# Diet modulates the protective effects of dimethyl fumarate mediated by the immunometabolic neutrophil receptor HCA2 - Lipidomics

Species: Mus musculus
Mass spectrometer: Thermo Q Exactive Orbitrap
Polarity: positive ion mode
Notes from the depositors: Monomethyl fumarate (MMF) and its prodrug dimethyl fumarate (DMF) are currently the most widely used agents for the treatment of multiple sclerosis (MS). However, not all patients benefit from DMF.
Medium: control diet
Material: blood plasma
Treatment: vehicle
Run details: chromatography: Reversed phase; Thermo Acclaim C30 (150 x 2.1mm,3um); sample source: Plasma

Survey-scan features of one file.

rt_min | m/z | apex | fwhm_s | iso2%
11.68 | 822.093 | 1.0e6 | 17 | -
11.68 | 936.881 | 6.6e5 | 28 | -
11.68 | 1630.218 | 5.9e5 | 20 | -
11.68 | 1119.089 | 5.0e5 | 34 | -
11.75 | 744.591 | 1.0e7 | 20 | -
11.75 | 1598.212 | 7.0e6 | 17 | 51
11.75 | 1620.193 | 6.2e6 | 17 | 91
11.75 | 1556.164 | 4.3e6 | 17 | 40
11.75 | 842.603 | 4.2e6 | 23 | -
11.75 | 1670.211 | 4.2e6 | 17 | 70
11.75 | 982.691 | 3.2e6 | 14 | -
11.75 | 1227.397 | 2.0e6 | 17 | -
11.75 | 1644.192 | 1.9e6 | 20 | -
11.75 | 1252.908 | 1.6e6 | 14 | -
11.75 | 1274.397 | 1.5e6 | 14 | -
11.75 | 1261.892 | 1.1e6 | 14 | -
11.75 | 1239.899 | 1.0e6 | 14 | -
11.75 | 888.354 | 8.7e5 | 65 | -
11.75 | 871.666 | 7.8e5 | 34 | -
11.75 | 1221.394 | 6.9e5 | 14 | -
11.75 | 888.103 | 6.0e5 | 59 | -
11.75 | 921.629 | 6.0e5 | 46 | -
11.75 | 821.590 | 5.8e5 | 38 | -
11.75 | 948.143 | 5.3e5 | 40 | -
11.75 | 1089.404 | 4.7e5 | 46 | -
11.75 | 969.399 | 4.5e5 | 32 | -
11.75 | 947.132 | 4.4e5 | 37 | -
11.75 | 882.103 | 4.1e5 | 40 | -
11.75 | 1316.880 | 3.9e5 | 23 | -
11.75 | 947.385 | 3.7e5 | 48 | -
11.81 | 1588.166 | 8.2e6 | 10 | 52
11.81 | 797.655 | 5.3e6 | 13 | 20
11.81 | 1240.403 | 4.1e6 | 14 | -
11.81 | 850.572 | 3.6e6 | 23 | 21
11.81 | 798.542 | 3.2e6 | 13 | -
11.81 | 1611.149 | 3.1e6 | 14 | 59
11.81 | 1586.216 | 2.9e6 | 14 | -
11.81 | 1608.199 | 2.8e6 | 17 | -
11.81 | 635.541 | 2.7e6 | 13 | -
11.81 | 1714.195 | 2.4e6 | 14 | -
11.81 | 1632.234 | 2.0e6 | 14 | 91
11.81 | 835.099 | 1.9e6 | 17 | -
11.81 | 921.373 | 1.6e6 | 25 | -
11.81 | 919.576 | 1.4e6 | 31 | -
11.81 | 1654.212 | 1.1e6 | 14 | 108
11.81 | 1253.409 | 1.1e6 | 14 | -
11.81 | 813.722 | 1.0e6 | 14 | -
11.81 | 1688.180 | 9.6e5 | 17 | 52
11.81 | 1564.168 | 9.2e5 | 17 | -
11.81 | 958.394 | 6.3e5 | 32 | -
11.81 | 855.838 | 6.3e5 | 70 | -
11.81 | 1104.413 | 6.2e5 | 34 | -
11.81 | 991.160 | 6.1e5 | 40 | -
11.81 | 775.528 | 5.8e5 | 20 | -
11.81 | 932.379 | 5.7e5 | 35 | -
11.81 | 833.072 | 4.7e5 | 77 | -
11.81 | 1261.386 | 4.2e5 | 14 | -
11.81 | 1213.816 | 3.8e5 | 65 | -
11.87 | 970.574 | 2.1e6 | 31 | -
11.87 | 1632.127 | 1.7e6 | 13 | -
11.87 | 1629.189 | 1.6e6 | 13 | -
11.87 | 820.521 | 1.5e6 | 13 | -
11.87 | 892.558 | 1.0e6 | 26 | -
11.87 | 916.600 | 9.9e5 | 28 | -
11.87 | 981.163 | 7.9e5 | 34 | -
11.87 | 819.638 | 7.3e5 | 13 | -
11.87 | 970.155 | 6.2e5 | 34 | -
11.87 | 1272.851 | 5.5e5 | 43 | -
11.92 | 790.612 | 7.6e6 | 19 | 15
11.92 | 613.556 | 2.4e6 | 15 | -
11.92 | 1558.218 | 1.1e6 | 12 | -
11.92 | 877.349 | 1.0e6 | 52 | -
11.92 | 1038.561 | 9.9e5 | 28 | -
11.92 | 1554.187 | 9.8e5 | 12 | -
11.92 | 910.370 | 9.3e5 | 42 | -
11.92 | 1089.739 | 8.1e5 | 28 | -
11.92 | 899.360 | 8.1e5 | 51 | -
11.92 | 1532.201 | 7.6e5 | 13 | -
11.92 | 829.604 | 6.7e5 | 15 | -
11.92 | 1074.727 | 5.4e5 | 34 | -
11.92 | 911.123 | 4.7e5 | 40 | -
11.92 | 981.412 | 4.3e5 | 26 | -
11.92 | 1194.391 | 3.2e5 | 12 | -
11.97 | 742.574 | 7.5e6 | 21 | -
11.97 | 816.588 | 3.5e6 | 19 | -
11.97 | 1580.200 | 1.1e6 | 15 | 68
11.97 | 899.612 | 1.0e6 | 49 | -
11.97 | 910.620 | 8.9e5 | 48 | -
11.97 | 1106.551 | 5.4e5 | 24 | -
11.97 | 804.551 | 5.1e5 | 96 | -
11.97 | 884.575 | 3.9e5 | 15 | -
11.97 | 1208.401 | 3.5e5 | 15 | -
12.02 | 872.654 | 1.1e6 | 14 | -
12.02 | 1468.891 | 7.1e5 | 14 | -
12.02 | 1637.228 | 4.3e5 | 22 | -
12.02 | 860.088 | 3.0e5 | 23 | -
12.07 | 846.599 | 9.1e6 | 20 | -
12.07 | 771.640 | 8.4e5 | 14 | -
12.07 | 754.575 | 7.9e5 | 14 | -
12.07 | 1490.873 | 5.2e5 | 11 | -
12.07 | 746.538 | 4.8e5 | 17 | -
12.07 | 936.631 | 4.1e5 | 44 | -
12.07 | 922.381 | 3.9e5 | 20 | -
12.07 | 1000.736 | 3.2e5 | 41 | -
12.07 | 1174.540 | 2.8e5 | 14 | -
12.07 | 1012.547 | 2.4e5 | 14 | -
12.12 | 914.586 | 2.1e6 | 20 | -
12.12 | 836.575 | 8.3e5 | 20 | -
12.12 | 889.108 | 5.4e5 | 39 | -
12.12 | 1060.054 | 4.1e5 | 36 | -
12.12 | 862.577 | 3.8e5 | 20 | -
12.12 | 982.575 | 3.3e5 | 17 | -
12.12 | 904.556 | 3.0e5 | 11 | -
12.16 | 794.572 | 6.6e5 | 14 | -
12.16 | 888.856 | 6.4e5 | 59 | -
12.16 | 804.592 | 4.4e5 | 11 | -
12.20 | 770.571 | 2.7e6 | 14 | -
12.20 | 691.529 | 1.9e6 | 14 | -
12.20 | 702.545 | 1.8e6 | 17 | -
12.20 | 629.552 | 1.1e6 | 14 | -
12.20 | 877.849 | 8.1e5 | 70 | -
12.20 | 686.573 | 6.8e5 | 11 | -
12.20 | 634.542 | 6.1e5 | 14 | -
12.20 | 851.634 | 5.9e5 | 17 | -
12.20 | 792.554 | 5.8e5 | 14 | -
12.20 | 900.117 | 4.8e5 | 36 | -
12.20 | 900.369 | 3.9e5 | 42 | -
12.20 | 724.527 | 3.4e5 | 11 | -
12.20 | 811.670 | 3.2e5 | 20 | -
12.20 | 814.538 | 3.0e5 | 11 | -
12.20 | 694.672 | 2.9e5 | 14 | -
12.20 | 859.839 | 2.8e5 | 27 | -
12.20 | 746.515 | 2.7e5 | 17 | -
12.20 | 937.136 | 2.4e5 | 24 | -
12.25 | 637.556 | 5.1e6 | 16 | 11
12.25 | 800.560 | 4.8e6 | 16 | -
12.25 | 822.539 | 2.7e6 | 12 | -
12.25 | 639.497 | 2.4e6 | 18 | -
12.25 | 890.527 | 1.2e6 | 12 | -
12.25 | 866.341 | 8.2e5 | 61 | -
12.25 | 958.515 | 7.7e5 | 12 | -
12.25 | 1477.123 | 5.2e5 | 12 | -
12.25 | 1590.184 | 4.7e5 | 22 | -
12.25 | 889.612 | 4.3e5 | 41 | -
12.25 | 1451.109 | 3.6e5 | 14 | -
12.25 | 1214.152 | 2.4e5 | 21 | -
12.31 | 660.557 | 4.7e6 | 13 | 11
12.31 | 589.481 | 1.8e6 | 16 | -
12.31 | 643.530 | 1.7e6 | 16 | -
12.31 | 958.691 | 1.6e6 | 13 | -
12.31 | 681.486 | 1.5e6 | 13 | -
12.31 | 844.619 | 1.4e6 | 30 | -
12.31 | 589.556 | 1.0e6 | 16 | -
12.31 | 728.560 | 9.1e5 | 19 | -
12.31 | 625.520 | 8.3e5 | 16 | -
12.31 | 855.335 | 7.4e5 | 49 | -
12.31 | 844.579 | 6.9e5 | 56 | -
12.31 | 878.101 | 5.8e5 | 58 | -
12.31 | 980.670 | 4.3e5 | 13 | -
12.31 | 1411.113 | 3.8e5 | 16 | -
12.31 | 339.289 | 3.5e5 | 13 | -
12.31 | 811.565 | 3.4e5 | 41 | -
12.35 | 770.606 | 7.3e6 | 16 | -
12.35 | 792.589 | 1.4e6 | 19 | -
12.35 | 886.591 | 6.3e5 | 25 | -
12.42 | 818.603 | 1.2e7 | 22 | -
12.42 | 822.637 | 6.0e6 | 30 | -
12.42 | 774.542 | 3.4e6 | 16 | -
12.42 | 611.541 | 2.4e6 | 16 | -
12.42 | 984.706 | 2.1e6 | 13 | -
12.42 | 1464.895 | 1.7e6 | 16 | 54
12.42 | 575.503 | 1.7e6 | 13 | -
12.42 | 610.541 | 1.4e6 | 13 | -
12.42 | 1527.370 | 9.6e5 | 13 | -
12.42 | 1515.874 | 8.8e5 | 13 | -
12.42 | 838.568 | 8.7e5 | 18 | -
12.42 | 605.551 | 7.1e5 | 16 | -
12.42 | 1596.132 | 7.1e5 | 10 | -
12.42 | 1415.108 | 7.1e5 | 13 | -
12.42 | 1574.150 | 6.7e5 | 13 | -
12.42 | 1279.827 | 6.1e5 | 26 | -
12.42 | 976.737 | 5.2e5 | 22 | -
12.42 | 1006.686 | 4.5e5 | 16 | -
12.42 | 991.779 | 4.4e5 | 25 | -
12.42 | 864.509 | 4.3e5 | 16 | -
12.42 | 1916.681 | 4.2e5 | 13 | -
12.42 | 1564.168 | 3.8e5 | 19 | -
12.42 | 1045.379 | 3.4e5 | 45 | -
12.42 | 1163.789 | 3.0e5 | 36 | -
12.42 | 848.832 | 2.9e5 | 41 | -
12.42 | 1148.779 | 2.9e5 | 36 | -
12.42 | 1096.078 | 2.7e5 | 27 | -
12.42 | 1140.439 | 2.4e5 | 19 | -
12.42 | 1154.779 | 2.4e5 | 16 | -
12.47 | 860.614 | 1.0e7 | 18 | -
12.47 | 1526.867 | 2.1e6 | 18 | 43
12.47 | 774.930 | 1.6e6 | 18 | -
12.47 | 877.601 | 1.1e6 | 27 | -
12.47 | 866.591 | 8.6e5 | 81 | -
12.47 | 888.647 | 8.3e5 | 14 | -
